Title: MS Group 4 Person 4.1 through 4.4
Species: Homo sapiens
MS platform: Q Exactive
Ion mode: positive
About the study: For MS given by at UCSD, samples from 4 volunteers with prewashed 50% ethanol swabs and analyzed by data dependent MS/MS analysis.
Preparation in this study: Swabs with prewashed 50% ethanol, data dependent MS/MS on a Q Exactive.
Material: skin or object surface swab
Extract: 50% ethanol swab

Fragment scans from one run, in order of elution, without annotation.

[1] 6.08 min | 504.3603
[235.0526,0.19];[291.1141,0.45];[292.1212,0.09];[347.1765,1.00];[348.1801,0.33];[403.2402,0.40];[404.2465,0.14];[459.3012,0.21];[460.3111,0.07]

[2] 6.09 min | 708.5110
[327.0777,0.08];[383.1403,0.28];[384.1431,0.08];[439.2030,0.56];[440.2062,0.19];[495.2656,1.00];[496.2688,0.43];[497.2718,0.06];[551.3281,0.53];[552.3317,0.24];[553.3356,0.04];[607.3907,0.48];[608.3940,0.27];[609.3984,0.04];[663.4534,0.43];[664.4568,0.27];[665.4586,0.06]

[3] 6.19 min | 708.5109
[327.0822,0.12];[383.1415,0.22];[384.1506,0.12];[439.2038,0.53];[440.2051,0.20];[495.2657,1.00];[496.2695,0.44];[497.2772,0.07];[551.3267,0.40];[552.3310,0.22];[607.3905,0.59];[608.3935,0.25];[609.4077,0.04];[663.4539,0.43];[664.4580,0.29];[665.4752,0.05]

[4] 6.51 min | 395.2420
[81.0714,0.05];[83.0868,0.06];[85.0659,0.05];[85.0773,0.08];[95.0868,0.06];[97.1022,0.06];[109.1020,0.13];[110.0726,0.04];[123.1180,0.04];[189.0066,0.06];[249.8028,0.04];[303.2339,0.08];[309.1554,0.04];[331.1818,0.08];[349.1953,0.08];[349.2397,0.38];[350.2451,0.15];[395.2411,1.00]

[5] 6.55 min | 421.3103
[85.0772,0.02];[95.0870,0.01];[109.1022,0.01];[133.0870,0.01];[149.0246,0.01];[189.0070,0.02];[309.1900,0.04];[310.1929,0.01];[335.1691,0.01];[341.2031,0.01];[355.1950,0.01];[357.2104,0.04];[359.2141,0.01];[365.2476,0.16];[366.2504,0.06];[375.2223,0.02];[377.2245,0.01];[421.3096,1.00]

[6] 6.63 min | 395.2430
[95.0868,0.10];[110.0726,0.07];[112.0885,0.06];[173.0127,0.08];[174.9919,0.16];[189.0081,0.07];[246.2166,0.04];[255.2294,0.04];[275.6941,0.04];[303.2333,0.08];[331.1821,0.07];[349.2347,0.38];[395.2412,1.00]

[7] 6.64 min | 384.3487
[81.0709,0.12];[83.0869,0.35];[85.1023,0.07];[95.0868,0.28];[97.0660,0.10];[97.1027,0.37];[107.0862,0.09];[109.1023,0.10];[111.1183,0.21];[112.0882,0.09];[135.1185,0.13];[149.1338,0.08];[309.9077,0.07];[321.3206,0.29];[321.6529,0.08];[337.8996,0.08];[338.3416,1.00];[339.3502,0.29]

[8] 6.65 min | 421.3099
[85.0772,0.02];[89.0605,0.03];[97.0769,0.02];[111.0802,0.02];[133.0871,0.02];[309.1902,0.03];[335.1722,0.02];[355.1976,0.02];[357.2137,0.10];[358.2161,0.02];[359.2154,0.03];[365.2475,0.18];[366.2532,0.03];[375.2210,0.02];[377.2247,0.03];[421.3090,1.00]

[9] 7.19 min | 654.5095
[191.1075,0.06];[219.1027,0.11];[233.1936,0.44];[234.1973,0.06];[273.1909,0.09];[283.9462,0.06];[295.1710,0.10];[349.2196,0.08];[395.2248,0.08];[433.2776,0.09];[563.4145,0.08];[564.4229,0.09];[581.4293,0.10];[582.4301,0.07];[619.4733,1.00];[620.4767,0.49]

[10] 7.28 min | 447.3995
[82.9899,1.00];[85.0773,0.04];[85.1019,0.40];[91.9233,0.06];[110.0727,0.19];[110.9851,0.05];[140.0840,0.05];[201.1296,0.09];[319.1586,0.06];[375.2201,0.07];[437.2863,0.05]

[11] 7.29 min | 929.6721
[88.4724,0.05];[105.2585,0.05];[116.6703,0.04];[556.5840,0.05];[929.6738,1.00]

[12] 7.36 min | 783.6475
[81.0709,0.05];[95.0861,0.05];[101.9093,0.04];[121.1023,0.09];[144.8247,0.04];[391.7460,0.05];[421.9832,0.04];[529.4281,0.08];[783.6448,1.00]

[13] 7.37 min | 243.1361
[97.0774,0.07];[107.9671,0.11];[110.0728,0.08];[120.0571,0.10];[134.0728,0.08];[135.0681,0.08];[136.0883,0.09];[161.0821,0.70];[163.0978,0.11];[175.1003,0.10];[176.0955,0.07];[179.0927,0.23];[202.1086,1.00];[203.1154,0.11];[220.1193,0.59];[221.1247,0.08];[226.1800,0.23];[243.1358,0.43]

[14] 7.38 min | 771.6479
[81.0710,0.07];[83.0866,0.05];[95.0863,0.08];[109.1021,0.07];[110.1077,0.04];[136.9272,0.04];[154.8640,0.04];[216.1993,0.05];[263.7164,0.05];[616.3854,0.06];[720.7366,0.05];[771.6478,1.00]

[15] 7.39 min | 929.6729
[182.8350,0.02];[183.8257,0.03];[838.2689,0.03];[923.9550,0.03];[929.6716,1.00]

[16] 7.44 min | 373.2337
[90.9771,0.72];[111.0933,0.05];[112.0888,0.05];[153.1159,0.05];[166.1163,0.04];[259.9462,0.05];[327.1935,0.09];[327.2267,1.00];[328.2353,0.23];[373.2383,0.27]

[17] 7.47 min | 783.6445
[77.9084,0.02];[81.0708,0.05];[83.0866,0.03];[95.0863,0.04];[111.0816,0.04];[119.1212,0.02];[121.1022,0.04];[124.0567,0.03];[135.1180,0.03];[174.1605,0.02];[521.4623,0.03];[530.4341,0.03];[535.4747,0.03];[543.4458,0.03];[783.6464,1.00]

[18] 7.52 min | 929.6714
[117.0924,0.03];[299.9718,0.03];[414.1274,0.02];[589.7618,0.03];[929.6713,1.00]

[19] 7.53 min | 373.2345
[90.9772,0.80];[327.1927,0.05];[327.2269,1.00];[328.2300,0.26];[373.2381,0.31]

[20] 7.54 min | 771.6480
[81.0709,0.05];[95.0864,0.07];[109.1021,0.10];[111.0929,0.03];[135.1176,0.04];[226.9538,0.05];[322.1045,0.03];[771.6470,1.00]

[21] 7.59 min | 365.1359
[85.0770,0.06];[110.0724,0.23];[112.0894,0.07];[162.9988,0.09];[184.8904,0.17];[231.1006,0.07];[303.2354,0.08];[365.1351,1.00]

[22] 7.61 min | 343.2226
[80.9489,0.08];[85.0770,0.07];[90.9778,0.16];[105.0348,0.19];[107.9682,0.20];[109.0772,0.05];[110.0726,0.05];[112.0882,0.06];[128.0823,0.04];[163.0772,0.19];[210.2231,0.04];[286.3478,0.04];[299.2013,0.17];[343.2227,1.00]

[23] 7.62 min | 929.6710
[85.5198,0.02];[88.8165,0.02];[104.7884,0.02];[112.0885,0.03];[154.5473,0.02];[929.6728,1.00]

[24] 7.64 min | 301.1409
[80.9492,0.87];[81.0714,0.47];[85.0774,0.57];[90.9776,0.45];[97.0774,0.55];[107.9673,0.80];[110.0726,1.00];[111.0929,0.70];[112.0883,0.80];[121.0782,0.54];[136.0875,0.50];[137.0837,0.62];[149.0832,0.64];[164.0942,0.51];[178.1110,0.51];[218.1427,0.53];[250.8425,0.43];[261.1877,0.79]

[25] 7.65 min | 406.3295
[95.9187,0.03];[139.8573,0.03];[185.0115,0.03];[360.3236,0.74];[361.3337,0.19];[406.3294,1.00]

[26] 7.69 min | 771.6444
[80.9491,0.03];[81.0708,0.03];[83.0866,0.06];[90.9779,0.06];[95.0867,0.06];[105.0157,0.03];[109.1026,0.12];[111.9082,0.03];[158.9657,0.04];[164.9035,0.03];[226.9518,0.08];[321.1199,0.03];[337.0520,0.04];[341.9560,0.03];[373.2417,0.04];[529.4324,0.04];[543.4466,0.03];[771.6464,1.00]

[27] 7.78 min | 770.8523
[80.9491,0.34];[82.9457,0.07];[90.9771,0.77];[99.9154,0.05];[158.9639,0.57];[216.9261,0.13];[226.9517,1.00];[296.8682,0.10];[306.8997,0.09];[362.9322,0.10];[432.0585,0.06];[621.9260,0.06];[764.0938,0.06];[764.8323,0.08]

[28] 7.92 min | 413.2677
[124.0884,0.08];[166.0990,0.05];[230.0038,0.05];[301.1433,0.16];[308.8122,0.09];[317.0611,0.10];[330.1196,0.09];[362.8211,0.06];[366.8301,0.05];[374.1198,0.20];[413.2661,1.00]

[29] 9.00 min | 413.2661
[143.8564,0.04];[189.0187,0.06];[301.1457,0.19];[330.3297,0.04];[413.2652,1.00]
